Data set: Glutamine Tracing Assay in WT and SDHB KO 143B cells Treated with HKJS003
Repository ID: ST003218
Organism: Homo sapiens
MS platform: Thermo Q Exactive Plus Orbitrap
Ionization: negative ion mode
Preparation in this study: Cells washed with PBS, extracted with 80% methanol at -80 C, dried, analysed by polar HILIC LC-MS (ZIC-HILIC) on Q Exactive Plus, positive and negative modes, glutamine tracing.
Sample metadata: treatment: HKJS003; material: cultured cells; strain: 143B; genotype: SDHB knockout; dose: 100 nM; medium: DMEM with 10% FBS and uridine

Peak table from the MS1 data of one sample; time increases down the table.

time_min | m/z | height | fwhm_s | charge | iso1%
8.69 | 293.083 | 2.0e5 | 11 | - | -
8.69 | 522.131 | 7.0e4 | 10 | - | -
8.71 | 103.058 | 2.5e5 | 13 | - | -
8.71 | 527.147 | 2.1e5 | 7 | 1 | 24
8.71 | 177.033 | 1.2e5 | 8 | - | -
8.71 | 136.064 | 1.0e5 | 6 | - | -
8.71 | 360.050 | 9.0e4 | 11 | - | -
8.71 | 199.133 | 8.6e4 | 6 | - | -
8.71 | 225.990 | 5.8e4 | 10 | - | -
8.72 | 526.150 | 3.7e5 | 6 | - | -
8.72 | 548.132 | 5.5e4 | 10 | - | -
8.73 | 325.115 | 3.7e5 | 10 | - | -
8.73 | 521.133 | 2.4e5 | 7 | - | -
8.73 | 110.984 | 2.2e5 | 11 | - | -
8.73 | 174.031 | 1.8e5 | 10 | - | -
8.73 | 118.032 | 1.4e5 | 16 | - | -
8.73 | 136.041 | 1.3e5 | 6 | - | -
8.73 | 187.097 | 1.1e5 | 16 | - | -
8.73 | 361.048 | 1.0e5 | 8 | 1 | 21
8.73 | 228.204 | 9.7e4 | 4 | - | -
8.73 | 388.101 | 7.8e4 | 7 | - | -
8.73 | 307.114 | 7.7e4 | 11 | - | -
8.73 | 250.988 | 7.5e4 | 4 | - | -
8.73 | 493.180 | 7.4e4 | 6 | - | -
8.73 | 311.296 | 7.2e4 | 10 | - | -
8.73 | 342.086 | 6.4e4 | 10 | - | -
8.73 | 309.153 | 5.4e4 | 7 | - | -
8.74 | 322.091 | 5.5e4 | 7 | - | -
8.76 | 129.038 | 4.5e5 | 14 | - | -
8.76 | 156.029 | 2.2e5 | 11 | - | -
8.76 | 320.098 | 1.8e5 | 8 | - | -
8.76 | 321.095 | 1.5e5 | 11 | - | -
8.76 | 327.109 | 1.4e5 | 8 | - | -
8.76 | 154.087 | 1.2e5 | 7 | - | -
8.76 | 159.039 | 1.1e5 | 6 | - | -
8.76 | 359.052 | 1.1e5 | 7 | - | -
8.76 | 223.073 | 9.6e4 | 6 | - | -
8.76 | 267.100 | 7.7e4 | 4 | - | -
8.76 | 257.176 | 6.4e4 | 4 | - | -
8.76 | 354.037 | 6.3e4 | 4 | - | -
8.76 | 374.105 | 5.1e4 | 6 | - | -
8.76 | 310.129 | 1.0e5 | 10 | - | -
8.76 | 309.132 | 7.2e4 | 8 | - | -
8.78 | 125.034 | 4.6e5 | 6 | - | -
8.78 | 202.073 | 4.3e5 | 6 | - | -
8.78 | 144.056 | 4.2e5 | 7 | - | -
8.78 | 119.024 | 4.2e5 | 6 | - | -
8.78 | 135.067 | 3.5e5 | 14 | - | -
8.78 | 138.066 | 3.4e5 | 6 | - | -
8.78 | 216.089 | 3.3e5 | 6 | - | -
8.78 | 123.019 | 3.1e5 | 6 | - | -
8.78 | 185.082 | 2.7e5 | 6 | - | -
8.78 | 228.089 | 2.4e5 | 3 | - | -
8.78 | 225.089 | 2.2e5 | 4 | - | -
8.78 | 241.084 | 2.1e5 | 4 | - | -
8.78 | 158.035 | 1.9e5 | 4 | - | -
8.78 | 119.060 | 1.8e5 | 6 | - | -
8.78 | 251.105 | 1.7e5 | 4 | - | -
8.78 | 243.100 | 1.4e5 | 4 | - | -
8.78 | 253.084 | 1.4e5 | 4 | - | -
8.78 | 72.008 | 1.4e5 | 34 | - | -
8.78 | 230.105 | 1.4e5 | 4 | - | -
8.78 | 248.080 | 1.3e5 | 4 | - | -
8.78 | 397.115 | 1.3e5 | 8 | - | -
8.78 | 232.084 | 1.2e5 | 4 | - | -
8.78 | 489.143 | 1.2e5 | 6 | - | -
8.78 | 255.100 | 1.1e5 | 6 | - | -
8.78 | 227.068 | 1.1e5 | 4 | - | -
8.78 | 330.109 | 1.0e5 | 10 | - | -
8.78 | 269.116 | 9.6e4 | 4 | - | -
8.78 | 468.130 | 8.8e4 | 8 | - | -
8.78 | 226.109 | 8.3e4 | 4 | - | -
8.78 | 244.084 | 8.0e4 | 4 | - | -
8.78 | 242.104 | 7.9e4 | 6 | - | -
8.78 | 495.157 | 7.6e4 | 8 | - | -
8.78 | 252.101 | 7.5e4 | 4 | - | -
8.78 | 341.196 | 7.4e4 | 6 | - | -
8.78 | 246.099 | 7.2e4 | 4 | - | -
8.78 | 324.105 | 7.1e4 | 6 | - | -
8.78 | 233.115 | 7.1e4 | 4 | - | -
8.78 | 355.033 | 7.0e4 | 7 | - | -
8.78 | 244.120 | 6.9e4 | 4 | - | -
8.78 | 326.101 | 6.5e4 | 7 | - | -
8.78 | 222.078 | 6.5e4 | 3 | - | -
8.78 | 267.072 | 6.3e4 | 10 | - | -
8.78 | 245.079 | 6.3e4 | 4 | - | -
8.79 | 494.160 | 7.4e4 | 12 | - | -
8.80 | 151.075 | 4.3e5 | 7 | - | -
8.80 | 164.071 | 4.1e5 | 141 | - | -
8.80 | 134.057 | 3.2e5 | 11 | - | -
8.80 | 151.998 | 2.3e5 | 7 | - | -
8.80 | 117.029 | 2.2e5 | 16 | - | -
8.80 | 115.015 | 1.9e5 | 6 | - | -
8.80 | 118.026 | 1.4e5 | 13 | - | -
8.80 | 257.240 | 1.3e5 | 62 | - | -
8.80 | 152.033 | 1.1e5 | 7 | - | -
8.83 | 115.002 | 3.8e5 | 17 | - | -
8.83 | 131.090 | 2.6e5 | 63 | - | -
8.83 | 131.037 | 2.6e5 | 7 | - | -
8.83 | 233.154 | 7.5e4 | 4 | - | -
